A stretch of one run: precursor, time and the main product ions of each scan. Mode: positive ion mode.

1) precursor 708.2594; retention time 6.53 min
124.9826 158
184.0630 999
185.0658 220
203.0957 129
232.7761 135
243.1749 129
282.0622 162
396.8207 133
489.9495 133
667.2372 474
667.7647 168
668.2433 427
669.2345 340
671.2114 135
672.1846 129
687.2507 129
688.2497 133
704.4611 178

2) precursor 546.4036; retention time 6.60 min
91.0348 91
106.8756 104
108.9160 133
117.0510 95
119.0686 558
124.0731 107
132.0229 88
133.0518 150
158.9602 113
180.9852 86
184.8759 88
263.1191 253
320.3434 91
361.2289 88
382.1994 125
421.0757 83
493.3529 89
546.4036 999

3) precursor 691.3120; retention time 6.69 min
120.0775 137
135.1064 106
162.0886 83
162.1190 113
184.0598 242
213.0518 86
252.0466 92
253.0923 97
298.3471 100
321.2264 83
337.1130 96
353.1998 106
369.1850 97
461.1897 99
463.2754 83
503.3378 89
581.2826 85
691.3080 999

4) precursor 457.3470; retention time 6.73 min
128.1320 84
134.0064 73
167.1725 62
185.0776 79
193.0771 93
199.0817 62
206.9932 76
291.1902 59
319.2877 64
338.3663 100
339.1896 64
348.1929 62
350.3998 58
371.1539 54
415.1981 75
454.4914 76
455.4913 83
457.3472 999

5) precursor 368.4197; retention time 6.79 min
105.0520 94
121.0489 113
133.0872 96
136.1088 77
145.0846 100
147.0998 139
152.9988 81
159.1206 88
161.1231 99
213.1272 81
215.1676 96
228.2279 71
269.1134 106
283.2758 80
307.1534 99
324.3125 81
366.4197 74
368.4200 999

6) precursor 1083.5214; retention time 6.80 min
111.0280 26
119.0698 52
120.1036 24
133.0502 34
145.0722 26
237.1767 26
263.1192 36
310.8015 26
377.1251 26
397.1951 31
531.2754 98
532.2721 82
533.2704 35
549.3578 26
553.2538 999
553.3837 48
554.2583 346
555.2609 141

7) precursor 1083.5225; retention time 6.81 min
119.0710 40
247.0691 42
291.1528 42
316.7742 45
517.3854 49
531.2700 52
531.3923 45
532.2712 54
539.2731 58
553.2557 999
553.3328 62
553.3479 68
553.3876 117
554.2585 169
555.2611 89
561.2228 53
746.4890 47
898.6666 45

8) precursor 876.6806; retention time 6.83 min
50.9964 66
108.8600 63
184.0620 999
185.0618 188
264.1504 85
294.0705 66
333.2008 64
399.2487 64
479.0552 74
691.6103 91
693.6140 76
805.5384 69
816.5845 87
821.5132 76
822.6453 62
873.6591 120
874.6713 187
876.6816 179

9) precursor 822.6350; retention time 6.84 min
86.0772 50
138.0876 48
142.9874 49
184.0629 999
185.0659 156
185.0826 55
267.9865 43
289.1177 47
327.2115 45
443.3083 49
499.2966 42
535.4555 42
536.5416 42
615.5878 51
617.5794 44
619.5906 45
763.5625 113
822.6368 109

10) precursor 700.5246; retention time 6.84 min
93.0156 74
119.0694 362
129.0383 75
133.0501 74
141.0541 74
184.0627 999
312.1701 81
314.1190 72
337.2704 359
338.2647 82
339.2862 90
364.2521 121
389.1919 77
429.2122 75
473.8136 79
553.2556 208
554.2647 102
561.3746 75

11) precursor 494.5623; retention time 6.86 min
140.0500 49
165.0534 46
176.0553 110
184.0848 46
193.1517 46
239.2326 55
242.2385 86
251.0403 76
253.0355 55
267.1150 50
270.3036 82
299.2820 47
307.1025 99
308.1008 91
363.1675 118
475.2815 48
492.5360 123
494.5615 999

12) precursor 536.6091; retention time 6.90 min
146.0780 143
172.1053 98
184.8736 103
228.8235 121
280.1467 120
282.2708 190
284.2878 106
300.8079 98
342.2099 115
393.1320 101
393.3291 103
422.3544 113
458.3049 104
497.2669 234
498.2895 131
520.5641 167
534.3851 116
536.6108 999

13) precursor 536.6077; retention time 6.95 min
121.0862 123
123.0610 123
168.0251 156
182.0460 130
214.8520 152
219.2099 134
249.1860 123
250.2447 150
270.3142 125
272.2667 121
272.3225 130
282.2696 201
285.2872 125
299.3058 210
363.1662 145
534.5508 179
534.5869 121
536.6077 999

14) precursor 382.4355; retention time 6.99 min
102.0517 104
134.9886 95
143.8780 88
186.2086 89
187.2163 74
209.0606 71
211.9710 83
214.2405 77
225.0855 73
238.1669 74
243.2747 88
256.3001 73
311.3594 80
312.1351 77
324.3282 85
324.3769 89
326.3922 85
382.4356 999

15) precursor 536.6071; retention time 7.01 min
150.9962 68
221.1004 76
262.1892 82
266.1441 67
267.2804 91
268.2897 121
270.3159 75
282.2711 181
283.2757 97
319.2127 78
374.1929 79
480.5089 97
520.5231 68
520.6121 80
532.9875 67
534.2366 114
534.5480 179
536.6093 999

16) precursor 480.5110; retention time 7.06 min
85.0802 26
102.0733 24
166.8052 23
212.2259 25
228.2195 53
240.2055 22
240.2610 24
255.7372 22
256.2563 163
257.2578 49
312.3173 32
396.4259 23
420.3628 28
464.5234 32
472.5426 25
478.5245 39
478.5727 24
480.5116 999

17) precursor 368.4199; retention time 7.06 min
96.9081 68
107.0032 99
107.0711 89
121.0885 67
147.0986 61
148.1058 60
184.8778 73
193.0359 80
198.8491 87
201.1009 85
252.8619 78
311.1947 82
324.3206 108
325.1688 68
331.1866 61
333.1576 82
353.2190 71
368.4190 999

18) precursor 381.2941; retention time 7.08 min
85.0811 500
107.9494 683
109.0836 999
130.1634 540
158.1720 520
169.1424 601
176.1322 500
193.0526 560
214.2440 530
242.2931 601
249.1205 826
255.1211 520
270.3121 500
290.8583 632
297.1506 560
324.3273 510
332.0231 601
366.3523 520

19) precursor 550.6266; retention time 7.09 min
119.0734 130
124.0712 151
133.0692 145
135.1044 128
175.0231 147
228.2555 128
237.1070 124
240.2643 126
258.8338 126
270.2741 181
298.3366 134
333.0345 185
352.3473 151
425.3586 134
495.7680 158
508.5441 302
542.0964 166
550.6260 999

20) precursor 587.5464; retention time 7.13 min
107.9514 68
109.0573 68
119.0734 149
149.1383 73
175.0177 70
207.2137 71
253.1686 63
257.2560 78
282.2734 73
347.8335 70
419.2468 72
443.2292 81
490.8401 72
552.4897 66
575.9852 91
585.3679 78
585.5576 124
587.5461 999

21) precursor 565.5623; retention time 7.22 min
80.9309 134
109.0841 204
184.0647 223
281.2917 185
282.2706 829
283.2749 147
284.2798 211
299.2965 281
309.3165 249
310.3048 999
311.3053 178
327.0703 193
327.3318 123
328.3420 123
439.1987 221
439.2810 136
442.3167 127
508.5413 179

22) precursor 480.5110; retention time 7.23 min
88.0587 26
210.2117 12
228.2230 84
228.2536 12
229.2267 22
242.2367 13
242.2776 21
251.2548 13
256.2558 169
257.2574 27
270.2788 15
284.2841 34
285.3185 12
312.3228 17
326.1799 13
326.3302 17
478.5269 18
480.5114 999

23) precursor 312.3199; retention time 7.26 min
88.0583 317
140.1346 76
147.0767 86
149.0871 71
174.0535 80
175.0490 104
176.8158 114
184.1171 70
185.8774 67
213.1103 92
229.1188 67
230.1300 65
231.1172 79
235.1513 67
253.1588 79
270.2692 130
273.1463 85
312.3192 999

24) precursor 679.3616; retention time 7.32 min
213.1528 94
215.1315 463
223.0446 131
271.1959 473
279.1075 354
280.1105 94
295.0438 95
335.1693 402
336.1795 117
453.1196 279
454.1202 107
509.1826 999
510.1892 217
565.2458 352
566.2496 185
621.3074 778
622.3164 458
643.2900 405

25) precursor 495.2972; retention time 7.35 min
117.0725 12
163.1025 13
242.2366 24
256.2806 11
270.2779 14
288.1379 12
296.1739 10
298.3366 12
306.9442 11
356.3898 12
363.1936 24
365.9441 11
420.2661 13
428.9276 11
440.5204 12
492.5410 13
493.5551 34
495.2970 999

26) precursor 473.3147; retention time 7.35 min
167.1979 34
173.0232 43
237.2134 37
249.0594 342
250.0598 60
256.2647 29
304.9831 33
305.1232 839
306.1263 155
324.0757 29
325.3510 29
336.1352 30
361.1862 999
362.1888 346
363.1974 37
417.2523 200
419.2544 38
471.3238 37

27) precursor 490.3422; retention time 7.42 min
249.0590 127
250.0625 27
305.1234 428
306.1277 62
361.1880 999
362.1911 250
363.1917 39
417.2508 294
418.2530 125
473.3138 99
474.3195 35

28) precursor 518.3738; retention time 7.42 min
73.0051 323
98.0524 293
147.0044 338
158.9503 368
184.0606 373
204.1911 308
207.1734 293
226.9445 288
260.9003 313
270.3112 721
305.1266 464
348.1743 313
361.1867 999
391.8200 333
417.2521 919
419.2586 333
515.3530 459
516.4926 368

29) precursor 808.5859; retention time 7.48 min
84.0186 60
139.0236 72
146.9657 101
163.1001 66
184.0613 999
185.0671 173
186.0638 62
194.9868 80
208.8836 59
215.1375 66
276.8683 60
337.0950 90
363.2871 62
469.1643 64
605.5414 59
622.4828 79
625.5203 63
808.5809 156

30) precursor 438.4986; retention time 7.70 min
90.9574 141
123.1007 152
158.9552 101
184.0551 117
188.9939 117
206.0189 158
213.1012 147
228.9915 112
233.0191 119
240.2699 178
242.2752 130
249.0948 114
249.8044 103
250.1533 143
270.3085 101
367.0367 103
371.1492 114
438.4995 999

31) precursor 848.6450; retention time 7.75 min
126.8768 70
156.0319 74
184.0619 999
267.2478 85
364.3734 74
443.1611 70
490.9005 72
507.8384 72
522.6430 74
534.7924 91
605.5632 85
629.0455 80
644.5803 78
665.7579 79
789.5873 83
791.5696 129
807.9915 87
848.6511 95

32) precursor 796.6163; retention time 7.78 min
109.0799 85
112.8834 86
174.9253 95
184.0616 999
185.0614 96
194.9912 180
263.2332 80
326.8839 93
392.8196 95
425.0457 87
529.9124 82
605.5436 312
606.5569 143
613.5490 96
737.5366 166
737.6011 91
738.5551 134
796.6151 202

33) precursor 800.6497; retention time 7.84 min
124.9806 43
132.8763 60
170.9905 51
184.0620 999
185.0616 43
203.1328 47
219.1648 122
226.9443 47
288.9080 43
312.8271 48
412.0161 43
530.8101 48
536.4012 43
588.8027 47
617.5668 47
636.6424 51
798.6179 44
800.6439 117

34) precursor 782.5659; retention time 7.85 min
81.0526 160
176.0526 120
184.0623 999
216.9199 163
282.7943 127
338.1065 127
348.1222 120
359.1538 127
421.3124 134
446.3358 206
463.1299 120
473.9994 132
511.8878 122
544.7736 141
551.8957 141
606.5430 141
651.7280 129
782.5723 144

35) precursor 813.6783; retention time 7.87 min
74.0673 130
124.8472 114
138.0431 234
140.0592 104
163.9924 90
184.0601 999
184.1035 97
274.0847 184
339.2832 95
367.1334 97
506.3346 91
577.6121 130
583.0858 97
606.5792 107
631.5612 112
640.2888 98
657.2354 109
798.4714 123

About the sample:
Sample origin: Homo sapiens
Acquired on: maXis
Sample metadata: material: mouth rinse; method: C18 reversed-phase, positive ESI, maXis qTOF
Study: Cross Sectional CF Sputum Samples
Repository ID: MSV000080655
